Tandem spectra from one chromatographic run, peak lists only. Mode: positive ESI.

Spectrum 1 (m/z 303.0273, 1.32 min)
190.0044   44,
190.9884   305,
218.9835   999,
233.0105   336

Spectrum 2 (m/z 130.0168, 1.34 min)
82.0135   104,
86.9923   272,
87.9928   62,
89.9398   163,
90.9473   187,
100.0239   492,
101.0245   83,
105.0027   999,
106.0037   161,
107.0008   117,
107.9500   363,
118.0344   151,
121.0271   114,
123.0134   174,
124.0146   67,
125.9605   453,
128.0189   187

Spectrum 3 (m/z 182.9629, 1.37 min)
105.0029   45,
116.9880   71,
134.9986   673,
144.9834   104,
153.0093   345,
162.9936   999

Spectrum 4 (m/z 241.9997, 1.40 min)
134.9989   116,
153.0096   109,
162.9939   283,
190.9889   999,
218.9839   930

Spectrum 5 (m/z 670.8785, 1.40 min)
218.9829   222,
219.9845   59,
220.9811   63,
258.9634   112,
260.9625   63,
332.9643   214,
333.9651   157,
334.9627   173,
335.9622   65,
372.9438   255,
373.9453   205,
374.9426   417,
375.9419   158,
376.9406   126,
410.9270   71,
412.9242   81,
428.9370   67,
430.9326   86,
468.9122   125,
469.9151   76,
470.9146   300,
471.9138   172,
472.9130   263,
500.9106   129,
508.8959   92,
509.8939   81,
510.8935   671,
526.9030   169,
527.9035   144,
528.9036   999,
529.9051   70,
546.9175   135,
550.8723   237,
568.8840   285,
578.8666   163,
606.8634   538

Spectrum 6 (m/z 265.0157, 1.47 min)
134.9986   97,
153.0091   43,
162.9935   171,
172.9780   101,
190.9886   719,
200.9730   175,
218.9836   999

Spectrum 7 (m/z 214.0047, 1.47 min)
134.9982   148,
144.9828   70,
153.0088   76,
162.9933   672,
165.9514   278,
172.9774   84,
175.9359   226,
183.9630   78,
190.9883   705,
193.9464   999

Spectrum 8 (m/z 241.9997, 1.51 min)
134.9984   106,
153.0090   111,
162.9934   275,
190.9884   999,
218.9833   939

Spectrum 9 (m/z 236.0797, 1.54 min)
149.0110   296,
162.0427   999,
177.0663   210

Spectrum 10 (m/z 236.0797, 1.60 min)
149.0109   279,
162.0427   999,
177.0661   201

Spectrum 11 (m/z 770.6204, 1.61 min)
122.9240   105,
212.8422   999,
214.8400   657,
264.8549   47,
280.8299   378,
282.8281   283,
296.8035   203,
298.8019   223,
348.8152   53,
350.8150   44,
354.7743   43,
364.7921   116,
366.7884   77

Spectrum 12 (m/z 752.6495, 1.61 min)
122.9242   62,
196.8683   49,
212.8421   999,
264.8556   94,
280.8297   470,
296.8036   164,
348.8170   111,
364.7911   66

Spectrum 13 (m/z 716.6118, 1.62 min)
122.9240   123,
206.8855   42,
212.8420   999,
296.8034   596,
348.8171   42,
364.7918   50

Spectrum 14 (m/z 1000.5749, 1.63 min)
122.9240   784,
124.9220   169,
182.7914   41,
190.9116   308,
206.8857   999,
208.8837   406,
258.8987   141,
274.8731   837,
276.8719   240,
290.8470   506,
291.9760   54,
292.8455   280,
358.8332   81,
360.8407   44

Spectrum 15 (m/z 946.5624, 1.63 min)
122.9241   411,
190.9118   84,
206.8858   999,
274.8734   238,
290.8475   487

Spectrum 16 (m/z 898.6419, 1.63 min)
122.9243   977,
124.9224   72,
190.9118   461,
206.8857   999,
208.8840   110,
258.8993   199,
274.8731   878,
276.8710   69,
290.8470   449,
292.8453   129

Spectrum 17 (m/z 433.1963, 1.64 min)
149.0110   530,
162.0426   95,
177.0662   224,
192.0898   83,
212.8430   50,
236.0795   999

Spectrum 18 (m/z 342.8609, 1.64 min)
122.9240   999,
128.0698   48,
173.4977   177,
173.5158   254

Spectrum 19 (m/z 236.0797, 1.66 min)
149.0109   261,
162.0427   999,
177.0661   193

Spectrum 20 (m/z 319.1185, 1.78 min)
104.1066   381,
136.0615   203,
184.0638   999

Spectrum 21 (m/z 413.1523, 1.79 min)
104.1065   601,
127.0319   411,
184.0633   115,
186.1055   999,
200.1211   48,
230.0953   660

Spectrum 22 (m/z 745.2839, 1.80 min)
104.1064   999,
184.0633   412,
217.1172   81,
287.1632   336

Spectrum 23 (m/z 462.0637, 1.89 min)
86.0958   673,
91.1080   592,
116.0709   753,
177.9987   999,
179.0011   691,
186.0220   999,
203.1031   684,
298.0574   808

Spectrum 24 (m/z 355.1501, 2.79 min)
116.9658   61,
170.9765   155,
176.0704   999,
182.9769   44,
236.9522   41,
236.9861   55,
290.9622   53

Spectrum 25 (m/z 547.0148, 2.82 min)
82.0731   46,
139.0023   45,
163.0168   60,
173.0024   96,
191.0126   56,
216.9922   285,
221.0003   45,
235.0026   222,
239.0130   267,
248.9961   58,
257.0241   123,
259.0452   47,
264.9925   120,
267.0078   259,
274.9941   45,
283.0030   393,
292.9872   169,
301.0137   196,
310.9980   859,
329.0086   408,
336.9773   445,
354.9876   999,
372.9987   925

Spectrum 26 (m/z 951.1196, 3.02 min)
344.0667   51,
362.0765   243,
403.0923   80,
456.1188   50,
474.1289   162,
492.1396   999

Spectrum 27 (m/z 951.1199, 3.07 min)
278.1277   51,
344.0647   77,
362.0777   236,
373.2132   50,
403.0939   91,
474.1302   113,
492.1404   999,
556.4448   60

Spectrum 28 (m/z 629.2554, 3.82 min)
146.0593   86,
188.0702   999,
205.0963   120,
364.9937   47

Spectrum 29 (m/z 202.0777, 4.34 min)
86.0960   999,
132.1014   140

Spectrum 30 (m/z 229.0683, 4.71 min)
86.0960   826,
97.6236   60,
107.3860   54,
116.0701   999,
149.4523   61,
173.5137   101,
208.8716   74

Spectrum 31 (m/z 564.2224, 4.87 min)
103.1098   45,
114.0682   50,
160.0072   44,
198.0215   999,
244.0977   50,
252.0688   122,
270.0796   500,
354.7156   45,
426.7858   46

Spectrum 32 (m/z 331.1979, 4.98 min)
86.0960   999,
173.5073   344,
195.5401   49,
199.1798   113,
235.3284   56

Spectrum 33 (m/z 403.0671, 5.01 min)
155.0051   45,
195.0082   79,
201.0375   67,
240.9863   48,
241.0138   999

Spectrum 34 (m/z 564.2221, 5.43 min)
116.0701   48,
133.0967   73,
160.0063   45,
198.0218   999,
252.0685   107,
270.0797   470,
384.1592   47,
402.1707   50

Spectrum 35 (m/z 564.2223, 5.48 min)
119.0607   50,
133.0968   67,
160.0060   81,
175.8144   48,
198.0217   999,
252.0673   147,
270.0793   639

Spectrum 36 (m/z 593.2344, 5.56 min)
146.0601   64,
155.0698   78,
188.0703   999,
205.0967   64,
227.0909   161,
269.0807   539

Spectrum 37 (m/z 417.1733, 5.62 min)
191.1040   146,
237.1094   999,
255.0649   741,
255.1196   58,
399.1628   204

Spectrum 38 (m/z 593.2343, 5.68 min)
146.0599   96,
155.0706   58,
188.0706   999,
205.0974   91,
227.0915   149,
269.0811   377

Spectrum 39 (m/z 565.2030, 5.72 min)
146.0598   142,
188.0706   999,
205.0978   47

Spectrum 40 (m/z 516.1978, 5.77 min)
118.0649   81,
146.0599   171,
188.0706   999,
205.0972   80

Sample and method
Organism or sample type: Sorghum bicolor
MS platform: Orbitrap Fusion
Study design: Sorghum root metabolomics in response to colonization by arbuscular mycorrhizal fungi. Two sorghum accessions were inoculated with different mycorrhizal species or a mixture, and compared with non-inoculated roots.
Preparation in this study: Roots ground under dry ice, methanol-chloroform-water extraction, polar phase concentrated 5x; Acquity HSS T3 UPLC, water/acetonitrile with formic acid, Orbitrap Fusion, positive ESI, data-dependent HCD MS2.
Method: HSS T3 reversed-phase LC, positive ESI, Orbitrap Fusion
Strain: accession PI56
Material: root
Title: Sorghum Root Metabolomics
